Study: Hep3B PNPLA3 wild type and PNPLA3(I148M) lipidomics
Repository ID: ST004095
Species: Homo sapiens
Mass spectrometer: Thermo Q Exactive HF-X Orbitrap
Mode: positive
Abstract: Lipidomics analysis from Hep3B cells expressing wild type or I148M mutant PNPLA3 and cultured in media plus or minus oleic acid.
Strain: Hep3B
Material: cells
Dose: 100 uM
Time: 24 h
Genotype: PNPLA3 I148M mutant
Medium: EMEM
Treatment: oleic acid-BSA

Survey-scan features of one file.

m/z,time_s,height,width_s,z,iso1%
688.6003,1074,2.8e6,6,1,43
1322.2635,1074,2.8e6,4,1,96
614.6232,1074,2.3e6,6,1,48
867.7038,1074,1.7e6,7,1,65
1300.2819,1074,1.4e6,4,1,111
383.3306,1074,1.1e6,7,-,-
841.6844,1074,1.0e6,6,1,54
912.7649,1074,1.0e6,6,1,74
264.2684,1074,9.2e5,4,-,-
829.7166,1075,3.8e6,17,1,54
888.7074,1077,6.8e5,8,-,-
808.7017,1077,6.8e5,5,1,53
834.7181,1078,8.4e5,5,1,73
735.5692,1080,1.3e6,7,1,52
762.6606,1080,1.1e6,17,1,53
721.5807,1080,6.0e5,6,1,45
839.6981,1083,8.2e5,8,-,-
804.6474,1083,6.2e5,7,1,44
843.6473,1083,6.0e5,8,-,-
830.6632,1085,8.3e6,7,1,52
852.6450,1085,6.4e5,7,1,57
676.6601,1086,6.8e5,6,1,46
995.9108,1087,1.3e6,8,1,70
939.7844,1088,1.1e6,8,-,-
888.7644,1089,1.6e6,10,1,72
217.1045,1089,7.2e5,79,-,-
1362.9444,1090,6.1e5,10,1,94
622.6496,1090,2.0e6,5,1,47
914.7230,1090,1.3e6,6,1,75
921.7501,1090,9.0e5,12,1,70
854.6980,1090,7.1e5,36,1,69
795.6283,1092,7.6e6,6,1,58
839.6623,1092,4.3e6,6,1,63
817.6100,1092,4.2e6,6,1,61
838.6915,1092,1.7e6,8,-,-
711.5685,1092,1.6e6,7,1,53
833.5837,1092,1.3e6,5,1,57
652.6601,1092,1.2e6,6,1,48
868.6770,1092,8.0e5,6,-,-
234.0971,1092,7.9e5,159,-,-
671.5760,1092,6.3e5,8,1,66
706.6138,1092,6.2e5,6,-,-
890.7800,1092,7.9e6,6,1,73
895.7354,1092,4.1e6,6,1,65
1388.9593,1092,3.8e6,10,1,76
917.7936,1092,2.2e6,7,1,59
855.7438,1092,1.2e6,6,1,64
911.7081,1092,1.2e6,5,1,55
1438.9741,1092,9.9e5,12,1,78
573.4872,1092,9.8e5,15,1,44
370.3548,1092,8.6e5,13,-,-
940.7388,1093,4.2e6,6,1,68
864.7644,1094,5.5e6,7,1,65
869.7204,1094,3.2e6,7,1,53
945.6939,1094,1.2e6,4,1,62
1277.3540,1094,1.1e6,5,1,95
885.6944,1094,8.5e5,8,1,49
1276.3533,1094,7.1e5,5,-,-
864.7074,1095,4.8e6,5,1,59
838.7484,1095,1.9e6,6,1,60
869.6639,1095,1.3e6,5,1,50
843.7046,1095,9.9e5,4,1,46
793.6320,1096,7.7e5,8,1,56
788.6758,1097,2.7e6,10,1,60
964.7959,1098,3.2e6,5,1,87
940.7955,1098,2.1e6,12,-,-
969.7520,1098,1.6e6,5,1,55
945.7507,1098,1.2e6,14,1,58
991.8071,1098,7.3e5,5,1,75
938.7801,1099,2.6e6,6,1,67
943.7367,1099,1.1e6,6,1,64
1419.9265,1099,1.1e6,7,1,87
820.6507,1099,6.4e5,9,-,-
664.6613,1100,2.5e6,6,-,-
1464.9900,1100,2.0e6,11,1,90
646.6496,1100,1.8e6,6,1,59
888.7640,1100,1.8e6,7,1,71
1397.9480,1100,1.5e6,8,1,85
696.6497,1101,2.8e6,5,1,57
898.7217,1101,2.0e6,18,1,66
727.6203,1102,4.4e6,6,1,48
423.3829,1102,2.5e6,6,1,28
339.2891,1102,1.8e6,5,1,20
313.2733,1102,7.3e5,6,-,-
661.6126,1102,6.3e5,4,1,50
687.6294,1103,3.0e6,12,1,34
712.6446,1103,2.7e6,7,1,58
652.6600,1103,1.4e6,5,1,47
493.4248,1103,7.0e5,13,1,34
705.6373,1103,6.4e5,6,-,-
743.6166,1103,1.8e6,10,1,45
890.7228,1104,3.6e6,8,1,72
871.7355,1104,2.4e6,6,1,44
576.5065,1104,7.2e5,8,-,-
866.7791,1105,4.8e6,6,1,52
940.7393,1105,4.2e6,5,1,64
934.8055,1105,2.3e6,8,1,73
1445.9413,1105,1.4e6,8,1,75
549.4873,1105,1.1e6,12,1,44
898.7610,1105,1.0e6,5,-,-
